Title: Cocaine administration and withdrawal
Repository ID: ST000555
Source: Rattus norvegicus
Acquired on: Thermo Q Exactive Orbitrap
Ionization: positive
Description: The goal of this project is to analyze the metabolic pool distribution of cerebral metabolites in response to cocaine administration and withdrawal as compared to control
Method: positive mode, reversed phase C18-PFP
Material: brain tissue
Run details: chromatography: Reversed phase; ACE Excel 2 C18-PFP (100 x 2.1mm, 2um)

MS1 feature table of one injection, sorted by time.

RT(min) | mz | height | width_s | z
5.83 | 479.0 | 3.1e4 | 3 | -
5.84 | 634.3 | 8.8e4 | 2 | 1
5.84 | 606.4 | 6.7e4 | 19 | -
5.84 | 607.6 | 6.0e4 | 9 | -
5.84 | 374.2 | 4.1e4 | 4 | -
5.84 | 203.1 | 3.7e4 | 23 | -
5.84 | 920.1 | 3.3e4 | 2 | -
5.84 | 597.3 | 3.2e4 | 7 | -
5.84 | 582.4 | 3.1e4 | 10 | -
5.84 | 556.4 | 3.1e4 | 6 | -
5.84 | 640.5 | 3.0e4 | 6 | -
5.85 | 744.4 | 1.1e5 | 3 | 1
5.85 | 633.3 | 8.3e4 | 3 | -
5.85 | 365.2 | 5.8e4 | 2 | -
5.85 | 598.2 | 4.9e4 | 2 | -
5.85 | 557.2 | 4.4e4 | 1 | -
5.85 | 461.4 | 4.2e4 | 4 | -
5.85 | 416.3 | 4.2e4 | 2 | -
5.85 | 671.6 | 3.9e4 | 4 | -
5.85 | 191.2 | 3.5e4 | 18 | -
5.85 | 91.1 | 3.4e4 | 3 | -
5.85 | 807.3 | 3.3e4 | 2 | -
5.85 | 672.7 | 3.2e4 | 4 | -
5.85 | 589.6 | 3.1e4 | 2 | -
5.86 | 167.1 | 1.3e5 | 11 | -
5.86 | 613.7 | 7.6e4 | 9 | -
5.86 | 599.6 | 6.9e4 | 4 | 1
5.86 | 284.4 | 5.8e4 | 3 | -
5.86 | 466.6 | 5.4e4 | 3 | -
5.86 | 663.5 | 4.1e4 | 4 | 1
5.86 | 793.2 | 3.9e4 | 2 | -
5.86 | 631.6 | 3.7e4 | 3 | -
5.86 | 582.0 | 3.5e4 | 3 | -
5.86 | 639.1 | 3.4e4 | 2 | -
5.86 | 491.2 | 3.4e4 | 6 | -
5.86 | 605.5 | 3.2e4 | 8 | -
5.86 | 385.1 | 3.1e4 | 7 | -
5.86 | 808.4 | 3.1e4 | 3 | -
5.86 | 883.2 | 3.0e4 | 3 | -
5.86 | 815.8 | 1.1e5 | 2 | 1
